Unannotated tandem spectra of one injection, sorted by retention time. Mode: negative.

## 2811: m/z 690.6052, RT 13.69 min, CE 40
strong (>30%): 644.6005
medium (5-30%): 390.3759 235.2063 388.3608
weak (<5%): 347.3337 365.3436 364.3611 614.5915 406.3747 237.2227

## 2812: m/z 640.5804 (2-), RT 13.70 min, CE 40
strong (>30%): 594.5732
medium (5-30%): 638.7957 995.5552 163.6673 440.3533 154.3688

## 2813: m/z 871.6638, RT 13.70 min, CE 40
strong (>30%): 61.9868
medium (5-30%): 78.9575 811.6703
weak (<5%): 784.5971 168.0420

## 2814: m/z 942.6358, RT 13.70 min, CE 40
strong (>30%): 115.9193
medium (5-30%): 158.9745
weak (<5%): 116.9273 99.9241

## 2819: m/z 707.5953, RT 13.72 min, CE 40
strong (>30%): 61.9868

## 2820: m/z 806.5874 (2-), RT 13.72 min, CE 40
strong (>30%): 115.9193 116.9195 158.9744
medium (5-30%): 117.9177 159.9754 746.5910 359.2979 255.2337 305.2477 160.9731 329.2493
weak (<5%): 330.2507 283.2633 117.9254 241.2180 628.5223

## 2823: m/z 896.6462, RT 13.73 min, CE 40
strong (>30%): 68.9942 112.9843
medium (5-30%): 78.9573 893.4387 344.8072 102.0740 226.7602 81.1073

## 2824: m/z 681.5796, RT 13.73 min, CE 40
strong (>30%): 61.9868

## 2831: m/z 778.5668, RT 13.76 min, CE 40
strong (>30%): 115.9194
medium (5-30%): 158.9745
weak (<5%): 116.9272 99.9242

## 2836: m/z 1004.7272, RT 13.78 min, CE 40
strong (>30%): 958.7161
medium (5-30%): 71.0122 89.0228 796.6699 113.0227 179.0548 85.0278 101.0231 239.9664 960.8617 742.1161 869.2499 226.8094 82.0777 161.8934

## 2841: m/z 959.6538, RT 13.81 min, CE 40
strong (>30%): 115.9193 158.9745
weak (<5%): 116.9270 99.9243

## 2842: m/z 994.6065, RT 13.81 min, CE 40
strong (>30%): 90.9320 149.9357 91.9299 193.9259 78.9574 90.9223
medium (5-30%): 107.9251 192.9288 888.5882 93.9457 604.3428 109.9405 89.9241 146.9216 147.9198 843.5118 105.9455 105.9190 587.0404
weak (<5%): 148.9379 524.9205 396.1989 192.9429

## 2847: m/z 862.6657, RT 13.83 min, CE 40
strong (>30%): 61.9868
medium (5-30%): 78.9573 785.6562
weak (<5%): 862.6682 802.6592 168.0422

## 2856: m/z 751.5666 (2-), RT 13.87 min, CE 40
strong (>30%): 115.9193 158.9744
weak (<5%): 705.3481 893.3612 489.6364 182.3289 149.5624

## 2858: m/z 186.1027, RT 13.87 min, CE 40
strong (>30%): 186.1029
medium (5-30%): 170.0716 145.0759 115.9191 116.9943
weak (<5%): 142.8969 92.9946 69.9650 158.8914 184.0435 99.9246 117.9966 64.9340

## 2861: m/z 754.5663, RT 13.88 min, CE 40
strong (>30%): 115.9194
medium (5-30%): 158.9747 279.2346
weak (<5%): 116.9274 99.9244 202.0959 138.1464 60.9448 344.8701 112.9854 81.0507

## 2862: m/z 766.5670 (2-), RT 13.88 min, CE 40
strong (>30%): 115.9194 158.9743
medium (5-30%): 303.2328 283.2643
weak (<5%): 1484.2721 116.9271 546.5068 176.8289 145.8972 606.5924 163.2220

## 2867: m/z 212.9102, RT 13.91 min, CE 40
strong (>30%): 118.9229
medium (5-30%): 212.9106 192.9905 68.9940
weak (<5%): 164.9959 116.9946 112.9841 173.0009 172.9851 144.9894

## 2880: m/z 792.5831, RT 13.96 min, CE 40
strong (>30%): 115.9193
medium (5-30%): 158.9746
weak (<5%): 255.2329 99.9242 562.2535 329.2467 508.7764 78.0258

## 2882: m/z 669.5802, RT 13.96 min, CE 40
strong (>30%): 61.9868

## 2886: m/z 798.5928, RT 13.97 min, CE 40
strong (>30%): 115.9193
medium (5-30%): 158.9745
weak (<5%): 279.2327 116.9271 78.9576 753.0496 542.8251 216.2148 146.9947 339.3310

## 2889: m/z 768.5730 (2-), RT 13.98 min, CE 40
strong (>30%): 115.9193 116.9198 158.9748
medium (5-30%): 117.9175 159.9753 279.2309 1531.5172
weak (<5%): 404.7880 609.1096 160.9734 499.0810 432.1994 147.9805

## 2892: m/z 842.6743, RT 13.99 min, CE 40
strong (>30%): 796.6692 634.6166 71.0123 89.0229 101.0230
medium (5-30%): 59.0123 119.0337 113.0231 378.3750 85.0278 179.0549 72.9914 353.3444 237.2224 143.0338
weak (<5%): 335.3318 352.3595 149.0442 161.0447 394.3693 95.0126 263.2377 73.0278 87.0072 387.8836 777.4214 376.7596

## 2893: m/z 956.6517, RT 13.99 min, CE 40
strong (>30%): 115.9193
medium (5-30%): 158.9744
weak (<5%): 116.9273 99.9243

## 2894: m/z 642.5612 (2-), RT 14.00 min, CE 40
strong (>30%): 596.5909 963.2016 432.0522 1012.1136 186.4740 214.1247 342.0849 116.1018 128.9800 313.2661

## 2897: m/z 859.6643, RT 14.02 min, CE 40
strong (>30%): 61.9868 78.9575 799.6722
medium (5-30%): 168.0420

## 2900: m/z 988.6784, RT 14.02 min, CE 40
strong (>30%): 115.9194
medium (5-30%): 158.9745
weak (<5%): 99.9240 116.9270

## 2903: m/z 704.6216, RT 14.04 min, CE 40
strong (>30%): 658.6190
medium (5-30%): 404.3920 391.2535 507.2467 669.6863 162.9171 217.1714 50.9692 181.0728 83.8868

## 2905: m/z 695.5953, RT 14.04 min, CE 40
strong (>30%): 61.9868
medium (5-30%): 115.9195
weak (<5%): 158.9750

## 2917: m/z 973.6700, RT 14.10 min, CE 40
strong (>30%): 115.9193 158.9744
weak (<5%): 116.9272 99.9243

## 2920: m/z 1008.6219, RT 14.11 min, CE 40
strong (>30%): 90.9320 91.9299 149.9357 78.9575 193.9261 90.9223
medium (5-30%): 902.5990 107.9251 192.9283 109.9407 89.9242 93.9455 618.3606 146.9223 327.2343 147.9205 105.9193 364.1308 108.9328 856.5986 270.8913 193.1983 92.0483
weak (<5%): 148.9376

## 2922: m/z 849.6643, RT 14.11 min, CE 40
strong (>30%): 78.9575 799.6722
medium (5-30%): 168.0422 789.6731
weak (<5%): 494.0437 633.4106 614.9683 269.7459 437.1050 422.4240 653.1863 184.8915 293.1227

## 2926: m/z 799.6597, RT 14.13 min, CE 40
strong (>30%): 78.9575
medium (5-30%): 168.0422

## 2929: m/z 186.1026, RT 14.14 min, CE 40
strong (>30%): 186.1028
medium (5-30%): 170.0719 116.9942 158.8921 142.8966
weak (<5%): 145.0761 98.9320 166.9917 93.0162 164.8282

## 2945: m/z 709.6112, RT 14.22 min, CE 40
strong (>30%): 61.9868

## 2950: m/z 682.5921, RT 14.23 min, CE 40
strong (>30%): 313.1672 244.1413 386.4489 158.1009 331.0031 191.9982

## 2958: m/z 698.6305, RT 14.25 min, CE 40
strong (>30%): 652.6269
medium (5-30%): 267.2336 408.3871 394.3709 396.3858 353.3444 352.3606
weak (<5%): 692.4228 255.2365 615.3326 378.3747 347.7187 424.8870 583.6589 440.7677 51.0380 454.1703 69.9255

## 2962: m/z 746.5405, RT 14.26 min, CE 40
strong (>30%): 115.9194
medium (5-30%): 98.9477 490.3015 746.5430 99.9244 116.9272 488.0085
weak (<5%): 360.8616 408.8508 184.0747 390.6796 253.1653 259.2989

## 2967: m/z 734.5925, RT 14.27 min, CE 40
strong (>30%): 68.9942 112.9843
weak (<5%): 417.0676 560.8558 300.9042 481.1039

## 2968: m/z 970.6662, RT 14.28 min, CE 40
strong (>30%): 115.9193
medium (5-30%): 158.9744
weak (<5%): 116.9271 99.9244

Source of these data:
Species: Mus musculus
Mass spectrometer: Thermo Q Exactive Plus Orbitrap
Study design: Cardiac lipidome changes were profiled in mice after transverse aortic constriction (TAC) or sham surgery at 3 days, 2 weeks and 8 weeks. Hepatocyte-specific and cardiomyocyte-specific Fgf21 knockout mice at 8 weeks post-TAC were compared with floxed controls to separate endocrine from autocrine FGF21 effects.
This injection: material: heart; genotype: Fgf21 floxed control (wild type); treatment: transverse aortic constriction; method: negative ion mode, reversed phase C18; time: 2 weeks post-surgery
Study: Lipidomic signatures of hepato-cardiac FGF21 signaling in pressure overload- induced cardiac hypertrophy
